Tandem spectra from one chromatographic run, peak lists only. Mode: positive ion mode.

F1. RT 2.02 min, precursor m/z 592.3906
87.0448 7
89.0601 100
133.0859 21
136.0897 4

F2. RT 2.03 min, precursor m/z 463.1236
76.0897 4
113.0489 4
114.0913 37
313.0704 100
314.0735 5
339.0872 19
343.0811 73
344.0840 7
353.1012 25
367.0823 35
379.0813 10
409.0911 17

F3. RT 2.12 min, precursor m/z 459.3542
65.0622 11
65.0656 35
78.1117 5
114.0916 100
228.1593 29
245.1850 7
291.7766 6
341.2441 21

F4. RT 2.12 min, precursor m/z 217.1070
55.0548 9
64.0832 10
83.0496 19
87.0444 6
89.0237 6
89.0601 10
101.0600 13
111.0442 64
127.0753 8
129.0544 10
155.0701 100
156.0738 7
173.0808 41
217.1062 23

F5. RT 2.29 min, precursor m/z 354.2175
105.0337 19
134.0601 3
162.0912 100
163.0949 4
176.1070 11
354.2179 8

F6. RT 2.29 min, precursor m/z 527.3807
96.0810 4
114.0915 100
115.0753 3
209.1653 9
227.1747 8
228.1591 43
245.1858 10
322.2484 5
340.2583 5
341.2428 14
358.2690 5
454.3276 4

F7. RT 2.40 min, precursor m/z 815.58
64.1066 5
64.1102 1
815.5807 100

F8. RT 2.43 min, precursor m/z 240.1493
94.0654 3
119.0605 15
147.0915 84
148.0953 4
195.0916 51
196.0955 4
240.1493 100

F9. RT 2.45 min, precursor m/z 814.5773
64.0429 13
73.8929 1
78.1025 1
172.0237 1
198.0703 1
445.0134 1
549.6864 1
578.6254 1
703.6893 1
814.5768 100

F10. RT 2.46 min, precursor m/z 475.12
64.8939 12
283.0599 54
284.0650 10
295.0600 28
297.0751 4
311.0556 7
313.0704 100
314.0736 8
323.0909 13
337.0701 20
343.0806 8
379.0809 16
397.0929 8
439.1017 9

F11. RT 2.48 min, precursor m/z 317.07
63.9591 36
63.9629 60
89.0984 6
114.0913 97
159.8362 6
180.2321 5
235.2056 5
257.0456 7
274.0475 8
285.0386 26
301.3698 5
302.0416 100

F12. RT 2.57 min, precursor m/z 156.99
53.9398 11
74.9380 27
78.9975 14
92.9484 9
97.0079 33
106.9921 75
110.0714 7
113.9638 6
115.9642 88
125.0025 100
126.9554 15
133.9500 7
133.9744 17
144.9659 5

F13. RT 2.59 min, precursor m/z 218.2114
57.0705 4
70.0657 4
71.0860 2
88.0760 12
102.0913 3
106.0865 11
152.9294 1
166.9451 1
170.9410 2
200.2006 13
201.2042 1
207.9734 2
218.2112 100

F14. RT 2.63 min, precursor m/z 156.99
53.9397 11
64.0647 7
74.9380 25
78.9975 13
92.9484 8
97.0078 30
106.9921 76
110.0714 6
115.9641 81
125.0025 100
126.9553 16
133.9500 7
133.9745 19
144.9658 6

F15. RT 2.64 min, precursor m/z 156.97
53.9397 10
72.9376 6
74.9380 28
78.9975 14
92.9484 8
97.0079 31
106.9921 76
110.0714 8
115.9641 85
125.0025 100
126.9553 18
133.9500 8
133.9744 17
144.9658 6

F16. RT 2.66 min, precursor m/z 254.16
60.0814 100
161.1070 25
195.0915 67

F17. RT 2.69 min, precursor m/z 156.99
53.9397 11
74.9380 26
78.9975 14
92.9483 9
97.0079 31
106.9921 79
110.0715 7
113.9640 6
115.9642 92
125.0025 100
126.9554 16
133.9499 9
133.9744 19
144.9662 6

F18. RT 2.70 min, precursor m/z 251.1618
64.7480 11
64.7516 26
80.2856 4
89.3737 4
98.3702 4
162.1086 5
187.6527 4
229.0750 7
251.1620 100

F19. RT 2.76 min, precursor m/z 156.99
53.9398 11
72.9376 6
74.9380 27
78.9974 15
92.9485 11
97.0079 32
106.9921 77
110.0715 6
115.9642 97
125.0025 100
126.9555 14
133.9500 9
133.9744 21
144.9658 6

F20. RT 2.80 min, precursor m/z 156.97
53.9397 13
72.9376 6
74.9381 30
78.9975 14
92.9484 9
97.0079 32
106.9921 78
110.0715 8
113.9639 6
115.9642 100
125.0025 99
126.9554 15
133.9499 7
133.9745 21

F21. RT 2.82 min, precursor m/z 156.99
53.9398 12
74.9380 25
78.9975 14
92.9483 9
97.0078 31
106.9921 79
110.0715 6
113.9637 6
115.9641 91
125.0025 100
126.9554 15
133.9502 8
133.9745 19
144.9657 5

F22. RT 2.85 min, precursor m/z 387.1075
103.0544 5
131.0492 27
161.0591 4
173.0591 6
176.0465 12
177.0535 6
178.0628 5
178.1696 3
179.0339 25
180.0766 6
188.8687 3
191.0699 100
192.0776 35

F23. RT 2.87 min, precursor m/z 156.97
53.9397 11
72.9376 6
74.9380 29
78.9975 14
92.9484 10
97.0079 30
106.9921 80
110.0714 7
113.9637 6
115.9641 100
125.0025 100
126.9553 15
133.9502 8
133.9746 20

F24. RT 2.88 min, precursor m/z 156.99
53.9397 13
72.9375 7
74.9380 32
78.9975 11
92.9484 10
97.0078 28
106.9921 75
110.0713 8
115.9641 100
125.0025 100
126.9554 15
133.9499 8
133.9743 19
144.9657 5

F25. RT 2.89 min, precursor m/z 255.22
72.0812 100
81.0704 16
106.9640 4
123.1169 27

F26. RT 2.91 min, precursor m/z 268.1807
74.0969 100
175.1227 12
195.0914 44
196.0945 3
268.1801 13

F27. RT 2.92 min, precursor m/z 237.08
55.9350 67
64.9971 18
169.9325 36
176.0466 45
178.0622 25
183.9118 70
191.0338 30
193.0491 33
201.9222 44
203.9383 34
204.0412 34
207.0283 36
213.9225 100
222.0519 83

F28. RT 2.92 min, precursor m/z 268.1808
74.0969 100
75.1002 8
175.1226 11
195.0915 45
196.0950 12
268.1804 11

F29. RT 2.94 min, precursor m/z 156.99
53.9398 8
64.0480 7
72.9376 6
74.9380 29
78.9975 13
92.9484 10
97.0079 28
106.9922 70
110.0714 6
115.9642 99
125.0025 100
126.9554 14
133.9499 7
133.9746 22

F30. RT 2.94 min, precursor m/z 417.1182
64.0607 33
107.0493 3
133.0648 12
160.0521 3
161.0598 28
167.0703 15
177.0555 3
179.0336 81
181.0493 4
191.0702 4
192.0780 19
207.0287 100
208.0331 4

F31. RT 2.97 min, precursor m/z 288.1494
94.0655 11
195.0915 100
196.0949 7
288.1491 70

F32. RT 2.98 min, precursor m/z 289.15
94.0654 10
195.0915 100
196.0950 23
289.1524 21

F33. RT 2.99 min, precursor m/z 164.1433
55.9351 10
72.9377 14
90.9481 10
100.0244 2
105.9349 5
113.9638 54
131.9741 14
135.9449 4
140.9723 4
164.1430 100

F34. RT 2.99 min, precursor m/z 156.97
53.9397 10
72.9376 6
74.9380 31
78.9974 13
92.9484 11
97.0079 31
106.9921 75
110.0713 7
113.9639 6
115.9642 100
125.0025 95
126.9554 14
133.9501 8
133.9744 22

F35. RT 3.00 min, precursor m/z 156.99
53.9397 11
72.9375 5
74.9381 29
78.9974 16
92.9485 11
97.0079 28
106.9921 75
110.0715 7
115.9642 94
125.0025 100
126.9554 15
133.9500 9
133.9746 18
144.9659 5

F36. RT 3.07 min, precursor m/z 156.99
53.9397 10
72.9375 6
74.9380 31
78.9974 13
92.9484 10
97.0079 25
106.9921 68
110.0715 7
113.9637 6
115.9641 100
125.0025 90
126.9554 15
133.9499 7
133.9745 23

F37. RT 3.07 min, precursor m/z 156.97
53.9397 10
74.9380 30
78.9975 13
92.9484 10
97.0078 31
106.9921 72
110.0714 7
113.9637 4
115.9641 100
125.0025 97
126.9554 14
133.9497 5
133.9745 20
144.9655 5

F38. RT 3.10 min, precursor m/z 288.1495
94.0656 4
155.9748 3
195.0912 100
196.0954 3
288.1490 62

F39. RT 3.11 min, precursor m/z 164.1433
55.9350 8
72.9376 14
90.9480 8
105.9347 4
113.9637 53
131.9742 14
135.9450 4
140.9722 3
153.9558 2
164.1430 100

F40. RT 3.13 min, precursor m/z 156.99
53.9397 8
64.0577 7
72.9377 6
74.9380 32
78.9974 12
92.9484 12
97.0078 25
106.9921 66
110.0714 6
115.9641 100
125.0025 90
126.9554 14
133.9500 8
133.9744 20

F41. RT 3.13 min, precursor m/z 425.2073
63.9973 31
64.0011 25
157.0885 54
190.0860 23
218.1169 15
222.1125 20
232.0965 8
264.1220 28
289.1687 14
333.1603 16
349.1902 77
407.1957 26
408.2039 100
425.2054 25

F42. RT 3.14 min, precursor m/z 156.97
53.9397 9
72.9376 6
74.9380 30
78.9975 11
92.9484 10
97.0079 26
106.9921 64
110.0714 6
113.9637 5
115.9642 100
125.0025 87
126.9554 12
133.9499 7
133.9745 21

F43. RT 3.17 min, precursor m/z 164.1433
55.9351 10
72.9376 13
90.9479 8
105.9348 3
113.9638 53
131.9742 14
140.9725 3
164.1430 100

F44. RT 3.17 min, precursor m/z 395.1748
98.0967 100
99.1001 3
182.1538 14
311.1168 52
312.1196 3

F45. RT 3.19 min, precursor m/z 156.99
53.9398 8
64.0463 5
72.9376 5
74.9380 31
78.9974 10
92.9484 10
97.0079 21
106.9921 57
110.0715 5
115.9642 100
125.0025 73
126.9555 12
133.9500 6
133.9745 21

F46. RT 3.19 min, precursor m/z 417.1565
64.0608 36
98.0966 26
167.0699 9
171.1039 2
182.1544 5
236.0101 3
417.1561 100

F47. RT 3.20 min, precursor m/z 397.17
63.9883 8
98.0967 100
99.1000 31
182.1536 11
183.1575 9
311.1166 13
312.1196 30
313.1142 18

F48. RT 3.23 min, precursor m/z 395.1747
98.0967 100
182.1537 17
311.1167 56
312.1198 4
395.1736 3

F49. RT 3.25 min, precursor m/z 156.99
53.9397 9
72.9377 5
74.9380 29
78.9974 12
92.9484 11
97.0078 26
106.9921 67
110.0714 6
113.9637 5
115.9641 100
125.0024 84
126.9553 14
133.9501 6
133.9744 20

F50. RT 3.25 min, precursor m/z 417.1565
98.0968 25
134.9528 6
150.9885 5
158.1508 5
167.0704 12
215.0780 5
417.1566 100

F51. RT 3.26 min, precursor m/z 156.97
53.9397 7
72.9376 5
74.9380 30
78.9974 9
92.9484 11
97.0078 23
106.9921 59
110.0713 5
113.9640 4
115.9641 100
125.0025 75
126.9554 12
133.9499 6
133.9745 20

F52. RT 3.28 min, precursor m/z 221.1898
65.0982 1
81.0700 1
95.0863 1
137.0958 3
156.1951 1
174.9846 12
198.0014 2
221.1896 100

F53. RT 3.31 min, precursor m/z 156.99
53.9397 8
72.9376 5
74.9380 31
78.9975 9
92.9484 10
97.0079 24
106.9921 59
110.0714 6
115.9641 100
125.0025 77
126.9555 12
133.9502 5
133.9745 18
144.9660 5

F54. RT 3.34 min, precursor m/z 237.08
55.9350 61
63.9979 35
169.9324 30
176.0463 26
183.9119 66
191.0335 21
201.9223 38
203.9381 25
204.0417 17
207.0284 30
213.9223 100
219.9331 10
222.0515 15
231.9330 10

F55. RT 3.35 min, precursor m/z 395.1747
98.0966 100
182.1536 15
311.1168 49
312.1190 4

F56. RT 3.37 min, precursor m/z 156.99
53.9398 6
72.9377 5
74.9380 32
78.9975 9
92.9484 10
97.0079 24
106.9922 54
110.0715 6
113.9639 5
115.9642 100
125.0025 69
126.9554 12
133.9502 6
133.9745 21

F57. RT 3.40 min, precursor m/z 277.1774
57.0288 3
125.0156 3
194.8029 3
253.8790 4
277.1771 100

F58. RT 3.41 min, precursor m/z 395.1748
64.9985 4
98.0967 100
99.0999 3
182.1537 16
311.1167 50
312.1191 5

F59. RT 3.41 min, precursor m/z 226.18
57.0705 25
67.0549 21
69.0705 29
81.0703 61
83.0859 76
93.0702 22
95.0858 61
97.0652 22
97.1017 45
107.0859 34
121.1012 39
163.1480 49
180.1745 100
226.1806 26

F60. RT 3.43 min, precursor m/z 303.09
107.0493 60
135.0439 6
163.0387 80
167.0337 97
181.0490 12
208.8829 7
209.0437 5
226.8935 8
229.0858 100
230.0890 7
257.0803 28
285.0748 5
287.0512 9

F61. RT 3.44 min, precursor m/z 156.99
53.9398 8
72.9376 5
74.9380 33
78.9974 10
92.9484 10
97.0079 22
106.9922 55
110.0716 4
113.9639 4
115.9642 100
125.0025 72
126.9555 10
133.9501 5
133.9745 20

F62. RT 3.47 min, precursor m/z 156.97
53.9397 8
72.9376 6
74.9380 31
78.9975 10
92.9483 10
97.0078 22
106.9921 56
110.0714 6
113.9638 5
115.9641 100
125.0025 71
126.9554 10
133.9501 4
133.9744 22

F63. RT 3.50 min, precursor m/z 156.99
53.9398 7
72.9376 5
74.9380 30
78.9974 10
92.9484 10
97.0078 22
106.9921 53
110.0715 4
113.9638 5
115.9641 100
125.0025 74
126.9554 9
133.9500 5
133.9745 21

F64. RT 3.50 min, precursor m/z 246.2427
57.0705 4
70.0655 4
85.1011 1
88.0760 10
102.0914 3
106.0863 10
150.9353 1
183.9237 1
223.9184 1
228.2323 12
246.2425 100

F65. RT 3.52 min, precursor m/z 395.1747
98.0967 100
182.1539 16
311.1167 55
312.1203 4

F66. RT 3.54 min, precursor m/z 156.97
53.9397 8
72.9375 4
74.9380 29
78.9974 9
92.9483 10
97.0078 20
106.9921 48
110.0715 6
113.9637 5
115.9641 100
125.0025 63
126.9553 9
133.9498 5
133.9744 20

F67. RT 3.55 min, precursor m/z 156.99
53.9398 7
72.9376 5
74.9380 31
78.9975 12
92.9483 9
97.0079 26
106.9921 57
110.0713 5
113.9638 5
115.9641 100
125.0025 73
126.9555 10
133.9498 5
133.9745 20

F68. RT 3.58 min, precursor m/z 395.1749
98.0967 100
99.0999 4
182.1536 12
311.1167 53

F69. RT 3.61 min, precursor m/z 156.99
53.9397 6
72.9376 4
74.9380 31
78.9975 9
92.9484 10
97.0079 20
106.9921 50
110.0714 5
113.9637 5
115.9641 100
125.0025 66
126.9553 9
133.9502 4
133.9745 23

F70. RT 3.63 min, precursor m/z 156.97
53.9397 7
72.9376 4
74.9380 29
78.9974 9
92.9484 10
97.0079 21
106.9921 56
110.0715 5
113.9639 4
115.9642 100
125.0025 67
126.9554 9
133.9499 4
133.9745 20

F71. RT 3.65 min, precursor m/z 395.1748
98.0967 100
182.1537 16
311.1167 55
312.1195 4

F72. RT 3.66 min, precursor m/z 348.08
64.0514 9
167.0339 3
304.0583 5
315.0495 3
332.0524 100
333.0555 36
348.0791 20

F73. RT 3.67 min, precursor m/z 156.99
53.9398 8
72.9376 5
74.9380 31
78.9974 11
92.9484 10
97.0078 24
106.9921 58
110.0713 5
113.9637 5
115.9641 100
125.0025 76
126.9554 10
133.9501 6
133.9745 20

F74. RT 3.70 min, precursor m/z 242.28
64.9743 1
64.9780 2
113.9637 2
142.1588 13
184.2059 4
186.2216 8
190.8728 2
208.8834 7
209.8841 1
218.8676 1
224.8783 1
231.8995 2
236.8781 3
242.2840 100

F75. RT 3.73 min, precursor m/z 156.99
53.9397 7
72.9376 5
74.9380 29
78.9974 10
92.9483 10
97.0079 21
106.9921 52
110.0714 6
113.9638 5
115.9642 100
125.0025 67
126.9554 10
133.9501 5
133.9745 21

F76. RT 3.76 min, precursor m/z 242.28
113.9634 3
142.1587 11
186.2220 7
190.8728 6
208.8832 39
213.8886 3
218.8683 3
224.8786 3
226.8937 4
231.8987 9
236.8574 2
236.8775 16
237.8759 2
242.2838 100

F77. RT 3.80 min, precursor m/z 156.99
53.9397 5
72.9376 5
74.9380 30
78.9974 9
92.9484 11
97.0079 18
106.9921 44
110.0715 4
113.9638 5
115.9641 100
125.0025 61
126.9554 8
133.9500 5
133.9745 21

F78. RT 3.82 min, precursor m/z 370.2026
58.0658 31
72.0812 3
106.0653 100
313.1444 4
370.2023 12

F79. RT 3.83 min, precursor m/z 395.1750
64.9001 5
98.0967 100
99.0999 4
182.1539 16
311.1166 51
312.1196 4

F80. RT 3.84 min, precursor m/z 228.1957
55.0547 14
67.0547 36
69.0703 22
81.0703 48
83.0860 51
93.0702 14
95.0858 100
97.1014 15
109.1012 50
119.0858 7
123.1167 8
133.1009 20
147.1166 5
175.1478 21

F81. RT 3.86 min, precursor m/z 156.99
53.9398 5
72.9377 4
74.9380 31
78.9974 9
92.9484 11
97.0079 19
106.9921 48
110.0715 5
113.9639 4
115.9642 100
125.0025 63
126.9553 8
133.9500 4
133.9745 20

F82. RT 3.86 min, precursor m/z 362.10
163.0387 4
167.0337 11
245.0803 8
273.0753 4
303.0498 4
331.0445 100
332.0478 30
333.0503 3
346.0680 96
347.0712 34
362.0947 22

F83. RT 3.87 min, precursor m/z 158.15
55.9351 64
78.9974 16
90.9480 14
97.0079 32
102.0916 46
106.9921 83
107.9506 12
117.9596 21
125.0025 99
128.9507 80
135.9452 40
146.9611 25
153.9557 15
158.1538 100

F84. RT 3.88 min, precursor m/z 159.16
55.9351 84
57.0705 15
72.9376 13
88.9688 15
90.9480 19
102.0916 59
107.9506 15
114.9716 13
117.9596 32
128.9508 100
135.9453 49
146.9612 34
153.9558 21
159.1572 23

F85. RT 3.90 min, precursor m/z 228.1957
55.0549 20
67.0548 30
69.0705 20
81.0703 40
83.0859 41
93.0702 12
95.0858 100
97.1014 23
109.1013 58
119.0856 11
123.1170 10
133.1011 10
137.0961 7
175.1481 21

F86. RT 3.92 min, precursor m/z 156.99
53.9398 6
57.0705 6
74.9380 30
78.9975 10
92.9484 10
97.0079 21
102.0916 23
106.9921 48
110.0714 5
115.9642 100
125.0025 67
126.9555 8
133.9500 4
133.9745 22

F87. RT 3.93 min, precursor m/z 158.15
55.9351 69
78.9975 18
90.9480 16
97.0079 32
102.0916 38
106.9921 90
107.9506 13
117.9596 23
125.0025 100
128.9507 82
135.9452 43
146.9612 25
153.9557 14
158.1538 86

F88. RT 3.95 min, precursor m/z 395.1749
98.0967 100
182.1537 14
311.1167 51
312.1194 5

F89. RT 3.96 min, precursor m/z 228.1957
55.0548 24
64.9953 23
67.0548 39
69.0704 26
81.0703 44
83.0858 35
93.0703 7
95.0858 100
97.1013 26
107.0858 7
109.1012 55
133.1012 16
147.1172 8
175.1481 17

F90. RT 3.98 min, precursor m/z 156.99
53.9397 5
72.9376 5
74.9380 31
78.9974 7
92.9484 11
97.0079 16
102.0916 4
106.9921 40
113.9637 4
114.9657 3
115.9642 100
125.0025 50
126.9553 6
133.9745 20

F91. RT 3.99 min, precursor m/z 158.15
55.9351 58
78.9975 14
90.9480 14
97.0079 30
102.0915 12
106.9921 80
107.9506 11
117.9596 22
125.0025 100
128.9507 70
135.9452 35
146.9611 24
153.9557 14
158.1537 25

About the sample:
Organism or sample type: Euphorbiaceae
Acquired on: Q-Exactive Plus
Preparation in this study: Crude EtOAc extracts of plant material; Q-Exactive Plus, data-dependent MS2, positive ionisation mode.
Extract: ethyl acetate
Method: Q-Exactive Plus, ddMS2, positive mode
Material: plant crude extract
Setting: New Caledonia
Project: New Caledonian Euphorbiaceae part1
Keywords: euphorbiaceae, new-caledonia
Repository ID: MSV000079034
